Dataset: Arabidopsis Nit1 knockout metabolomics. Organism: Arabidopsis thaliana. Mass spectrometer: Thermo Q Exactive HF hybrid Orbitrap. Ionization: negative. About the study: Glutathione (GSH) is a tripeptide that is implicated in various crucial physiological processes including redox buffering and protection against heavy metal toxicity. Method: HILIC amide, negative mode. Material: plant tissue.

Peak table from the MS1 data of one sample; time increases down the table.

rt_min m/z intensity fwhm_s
1.99 210.025 2.6e6 9
1.99 364.115 1.6e6 4
1.99 301.120 7.2e5 5
1.99 248.922 6.1e5 6
1.99 134.894 5.4e5 14
1.99 430.063 5.2e5 7
1.99 383.074 4.5e5 4
1.99 324.058 3.6e5 5
1.99 294.047 3.1e5 5
1.99 371.059 2.8e5 4
1.99 402.071 2.6e5 5
1.99 448.183 2.3e5 4
2.00 852.259 3.7e5 4
2.00 103.919 2.6e5 4
2.00 327.014 2.3e5 6
2.04 161.913 2.7e6 5
2.04 101.023 7.8e5 7
2.04 145.050 6.3e5 3
2.04 165.040 6.0e5 4
2.04 119.034 2.2e5 4
2.04 297.938 2.1e5 4
2.05 442.093 1.2e6 5
2.05 463.146 1.2e6 5
2.05 385.075 6.3e5 4
2.05 360.094 5.1e5 4
2.05 431.077 4.0e5 2
2.05 103.919 3.3e5 3
2.06 260.898 2.4e5 5
2.07 325.933 3.4e5 4
2.08 432.188 3.1e6 3
2.08 175.024 6.2e5 7
2.08 444.078 6.0e5 4
2.08 367.079 5.5e5 5
2.08 151.006 5.1e5 3
2.08 362.073 4.1e5 2
2.08 369.094 4.0e5 2
2.08 191.019 2.8e5 4
2.08 336.879 2.7e5 8
2.08 299.893 2.2e5 4
2.08 306.010 2.1e5 3
2.09 374.059 8.5e5 4
2.09 62.584 4.0e5 3
2.09 350.037 2.9e5 6
2.09 231.943 2.9e5 2
2.09 164.937 2.8e5 2
2.09 276.868 2.2e5 4
2.12 502.157 2.8e5 2
2.12 264.019 2.7e5 3
2.12 163.881 2.6e5 5
2.13 430.172 1.2e6 2
2.13 254.015 6.3e5 19
2.13 239.092 6.1e5 2
2.13 165.019 5.4e5 8
2.13 408.152 9.4e5 3
2.13 415.100 8.7e5 3
2.13 322.042 7.6e5 6
2.13 242.899 4.9e5 13
2.13 389.070 3.8e5 2
2.13 391.173 2.7e5 2
2.13 741.473 2.6e5 2
2.13 431.077 2.4e5 5
2.13 310.042 2.4e5 3
2.15 61.395 8.7e5 7
2.18 147.029 2.6e6 8
2.18 346.078 1.5e6 4
2.18 282.010 4.2e5 5
2.18 325.933 3.3e5 5
2.18 262.937 3.0e5 5
2.18 306.010 2.2e5 5
2.19 431.193 6.6e5 4
2.19 340.089 3.9e5 4
2.19 112.046 2.2e5 4
2.19 89.023 4.0e5 2
2.20 383.074 2.1e6 4
2.20 432.187 1.2e6 5
2.20 61.396 9.3e5 8
2.20 324.057 3.1e5 5
2.20 155.873 3.0e5 6
2.21 248.894 3.4e6 5
2.21 188.903 2.0e6 4
2.21 250.892 1.6e6 4
2.22 159.886 2.4e6 4
2.22 161.884 1.2e6 4
2.22 359.078 5.4e5 4
2.25 126.019 2.8e5 8
2.27 62.397 7.7e5 5
2.27 61.581 7.1e5 4
2.28 461.088 7.1e5 5
2.29 237.036 2.6e6 13
2.29 87.008 2.3e6 13
2.29 84.008 1.1e6 11
2.29 61.398 1.0e6 3
2.29 175.024 7.4e5 8
2.29 420.152 7.3e5 5
2.29 403.085 7.3e5 4
2.29 640.153 5.2e5 8
2.29 577.157 2.1e5 11
2.29 446.167 5.1e5 2
2.31 367.078 5.5e5 4
2.31 449.114 5.1e5 2
2.32 265.912 1.2e6 7
2.32 101.023 2.1e5 5
2.32 61.724 4.0e5 6
2.32 62.251 2.3e5 4
2.34 162.939 3.1e6 25
2.34 388.075 1.9e6 5
2.34 448.110 1.5e6 7
2.34 396.105 1.5e6 5
2.34 200.020 9.0e5 7
2.34 431.077 1.1e6 7
2.34 61.398 1.0e6 5
2.34 349.086 6.7e5 3
2.34 282.902 6.1e5 6
2.35 247.893 4.3e5 4
2.36 415.082 2.6e6 5
2.36 445.093 1.0e6 6
2.36 61.581 7.7e5 7
2.36 182.045 4.4e5 2
2.37 336.879 2.2e5 5
2.40 424.137 4.3e5 1
2.43 103.919 1.0e6 9
2.43 236.005 6.8e5 2
2.43 282.902 6.3e5 6
2.44 480.136 1.6e6 4
2.44 265.912 1.5e6 6
2.44 406.100 1.2e6 4
2.44 175.024 7.6e5 6
2.44 283.024 5.8e5 4
2.44 446.167 2.8e5 7
2.44 248.922 2.5e5 2
2.45 162.913 8.5e5 6
2.46 173.008 5.5e5 4
2.46 159.918 4.1e5 14
2.49 103.919 1.6e6 3
2.49 62.587 1.6e6 9
2.49 286.897 1.2e6 17
2.49 432.188 4.5e5 7
2.51 61.395 1.6e6 5
2.52 461.088 1.6e6 4
2.52 91.002 1.0e6 23
2.55 346.078 2.5e5 4
2.57 62.561 2.8e5 10
2.60 431.077 1.6e6 7
2.60 159.886 8.1e5 3
2.61 303.887 1.4e6 10
2.62 269.943 7.2e5 5
2.62 195.052 7.2e5 4
2.62 420.152 2.9e5 4
2.63 200.020 8.6e5 8
2.63 61.590 2.2e5 2
2.65 103.919 1.7e6 9
2.65 283.024 5.3e5 4
2.65 214.880 2.8e5 6
2.65 446.167 6.4e5 4
2.66 60.475 2.4e5 14
2.67 387.087 1.0e6 3
2.68 248.894 9.4e5 6
2.70 173.925 2.7e5 5
2.70 231.943 2.6e5 4
2.70 115.920 7.9e5 3
2.72 263.016 2.4e6 49
2.72 282.902 1.2e6 3
2.72 100.932 1.0e6 2
2.72 116.927 7.0e5 3
2.72 173.008 6.1e5 9
2.72 159.918 5.8e5 2
2.73 236.005 2.6e5 10
2.74 62.399 6.5e5 12
2.76 242.900 1.0e6 3
2.76 335.074 5.4e5 3
2.77 188.903 1.0e6 6
2.79 144.922 4.5e5 6
2.80 197.906 3.3e5 7
2.80 164.937 3.0e5 5
2.83 265.912 1.5e6 3
2.83 324.057 9.7e5 5
2.83 193.910 9.7e5 3
2.83 286.897 9.6e5 10
2.83 188.903 6.7e5 3
2.83 254.015 5.9e5 13
2.83 250.892 2.7e5 3
2.86 62.587 2.1e6 22
2.86 415.082 7.9e5 3
2.88 103.919 2.0e6 10
2.88 442.093 1.1e6 5
2.92 193.910 1.4e6 2
2.92 408.042 7.9e5 3
2.92 159.918 2.6e5 4
2.93 61.420 3.2e5 6
2.93 61.590 3.2e5 6
2.93 247.892 3.1e5 5
2.94 385.115 1.8e6 5
2.94 582.184 1.8e6 9
2.94 357.156 1.6e6 7
2.94 112.027 1.2e6 5
2.94 112.030 6.0e5 6
2.95 175.024 1.6e6 9
2.95 345.047 9.2e5 4
2.96 62.588 2.1e6 6
2.96 265.912 1.5e6 6
2.96 335.073 3.4e5 10
2.96 207.918 2.8e5 3
2.97 188.903 8.6e5 5
2.97 164.937 3.6e5 6
2.97 451.118 3.6e5 8
2.98 91.002 5.9e5 4
3.00 247.892 7.7e5 3
3.00 287.041 3.3e5 4
3.04 61.579 7.8e5 5
3.04 62.399 7.0e5 8
3.05 242.899 9.9e5 6
3.05 164.937 2.8e5 3
3.05 431.077 6.9e5 4
3.06 61.420 3.3e5 8
3.07 403.085 3.4e6 5
3.07 197.906 1.1e6 1
3.08 237.140 2.1e6 3
3.10 229.081 5.7e5 4
3.10 303.887 2.2e6 8
3.10 560.275 1.2e6 3
3.11 212.075 8.4e5 3
3.15 200.020 5.8e5 3
3.17 240.036 2.3e6 7
3.17 193.910 1.4e6 13
3.17 116.927 1.1e6 5
3.17 100.932 9.7e5 8
3.17 197.906 9.0e5 2
3.17 254.015 7.9e5 3
3.17 239.916 7.3e5 1
3.17 60.475 5.1e5 8
3.18 240.902 3.3e6 6
3.18 149.912 1.6e6 10
3.18 265.912 1.5e6 6
3.18 282.902 1.2e6 5
3.18 175.024 1.0e6 3
3.18 162.913 9.7e5 2
3.18 188.903 6.5e5 3
3.22 164.937 6.7e5 9
3.23 269.907 3.4e6 3
3.23 62.399 5.5e5 4
3.23 286.897 3.6e5 4
3.25 212.005 1.1e6 2
3.26 211.024 2.9e6 5
3.26 197.906 1.2e6 4
3.26 254.015 1.1e6 5
3.26 116.927 1.0e6 3
3.26 60.474 8.3e5 9
3.26 100.932 8.3e5 2
3.26 182.045 3.7e5 7
3.27 61.395 1.9e6 3
3.27 239.916 6.8e5 3
3.27 248.894 6.5e5 5
3.30 218.103 2.2e6 4
3.30 287.041 4.1e5 8
3.31 385.114 3.7e5 7
3.34 212.075 6.8e5 2
3.35 62.587 2.5e6 26
3.35 61.395 2.4e6 11
3.35 175.024 2.0e6 8
3.35 345.047 1.6e6 5
3.35 408.043 1.2e6 2
3.35 112.027 3.7e5 7
3.41 263.016 1.1e6 5
3.41 242.899 9.7e5 3
3.41 188.903 3.9e5 2
3.42 61.395 1.9e6 4
3.42 230.013 3.5e5 3
3.42 61.590 3.3e5 3
3.46 182.045 3.6e5 4
3.48 403.085 2.3e6 5
3.48 324.057 3.3e5 10
3.49 200.020 2.7e5 2
3.50 212.075 4.0e5 6
3.52 175.024 6.4e5 5
3.53 62.561 5.0e5 13
3.54 303.887 2.1e6 14
3.54 149.912 1.5e6 6
3.54 116.927 1.2e6 3
3.54 582.184 9.7e5 3
3.55 282.902 1.4e6 13
3.55 193.910 1.3e6 6
3.55 115.920 9.9e5 3
3.55 305.070 6.5e5 4
3.55 60.475 3.4e5 4
3.56 62.587 2.7e6 3
3.56 61.395 2.6e6 5
3.56 188.903 3.5e5 10
3.56 164.937 7.1e5 3
3.56 182.045 3.8e5 3
3.56 159.918 3.5e5 4
3.57 144.922 8.8e5 3
3.57 276.868 2.8e5 3
3.58 265.912 1.7e6 3
3.58 186.905 1.5e6 3
3.58 197.906 1.4e6 6
3.58 263.892 3.3e5 4
3.59 247.893 9.5e5 6
3.61 62.399 8.0e5 11
3.61 61.579 7.8e5 5
3.64 61.420 3.5e5 5
3.64 62.588 2.2e6 4
3.64 165.907 6.8e5 2
3.66 182.045 1.6e6 3
3.67 741.473 1.6e6 2
3.67 815.500 1.0e6 2
3.67 743.488 1.0e6 2
3.67 745.503 3.4e5 2
3.67 289.020 2.9e5 3
3.67 237.023 2.2e5 2
3.68 201.004 2.8e5 8
3.68 114.019 1.8e6 2
3.68 115.003 1.4e6 3
3.68 263.016 1.4e6 7
3.68 412.183 8.1e5 8
3.68 300.021 6.8e5 7
3.68 264.000 5.9e5 8
3.68 282.011 5.9e5 7
3.68 182.926 3.2e5 3
3.68 133.066 2.9e5 15
3.68 251.846 2.7e5 4
3.69 134.894 5.7e5 7
3.69 237.008 2.3e5 12
3.71 100.932 1.6e6 4
3.71 114.019 1.3e6 4
3.71 224.827 1.3e6 11
3.71 222.830 1.2e6 13
3.71 132.867 8.8e5 4
3.71 168.886 8.6e5 12
3.71 254.948 4.0e5 10
3.71 226.824 3.8e5 7
3.71 212.884 3.7e5 13
3.71 596.163 2.7e5 7
3.71 170.883 2.6e5 12
3.71 238.885 2.4e5 7
3.71 88.003 2.4e5 15
3.71 226.866 2.3e5 23
3.71 122.893 2.2e5 9
3.71 240.881 2.1e5 6
3.72 216.877 1.7e6 12
3.72 142.998 1.3e6 3
3.72 207.918 2.4e5 11
3.72 91.002 1.7e6 4
3.73 385.114 4.8e5 7
3.73 115.920 4.2e5 3
3.73 280.047 2.7e5 6
3.75 100.932 1.5e6 2
3.76 224.869 2.9e5 26
3.76 306.047 2.8e5 14
3.76 163.060 2.6e5 28
3.77 114.019 8.5e5 3
3.78 144.922 5.0e5 32
3.78 116.927 4.0e5 6
3.78 125.872 3.0e5 11
3.78 516.152 2.8e5 9
3.78 91.003 1.7e6 4
3.78 100.932 1.6e6 5
3.78 128.009 1.3e6 10
3.80 117.018 1.2e6 2
3.81 100.003 2.5e6 1
3.81 129.018 1.6e6 7
3.81 171.946 2.2e5 11
3.82 112.987 5.5e5 23
3.82 209.066 3.4e5 29
3.82 468.130 1.3e6 8
3.82 114.019 8.5e5 5
3.82 132.867 8.4e5 6
3.82 344.099 4.2e5 4
3.82 115.920 3.9e5 16
3.82 193.815 3.2e5 28
3.82 213.889 3.0e5 10
3.83 201.802 5.4e5 28
3.84 129.018 1.7e6 8
3.84 448.183 1.2e6 8
3.84 147.065 1.1e6 7
3.84 431.193 7.1e5 8
3.84 498.141 6.8e5 8
3.84 122.024 5.9e5 3
3.85 100.932 1.6e6 6
3.85 152.034 5.1e5 14
3.85 309.119 3.1e5 8
3.85 395.193 2.3e5 7
3.86 61.978 4.7e5 2
3.87 122.024 7.1e5 5
3.87 132.867 6.8e5 2
3.89 117.041 8.6e5 3
3.89 117.013 1.1e6 5
3.91 91.002 1.9e6 4
3.91 132.867 1.0e6 2
3.91 464.178 3.5e5 3
3.91 131.034 2.2e5 10
3.91 325.185 2.2e5 12
3.92 100.003 2.7e6 10
3.92 87.008 2.4e6 16
3.92 279.858 1.6e6 9
3.92 216.944 7.5e5 8
3.92 114.019 6.8e5 10
3.92 200.020 5.3e5 23
3.92 233.934 4.8e5 9
3.92 217.971 4.5e5 8
3.92 201.996 4.2e5 8
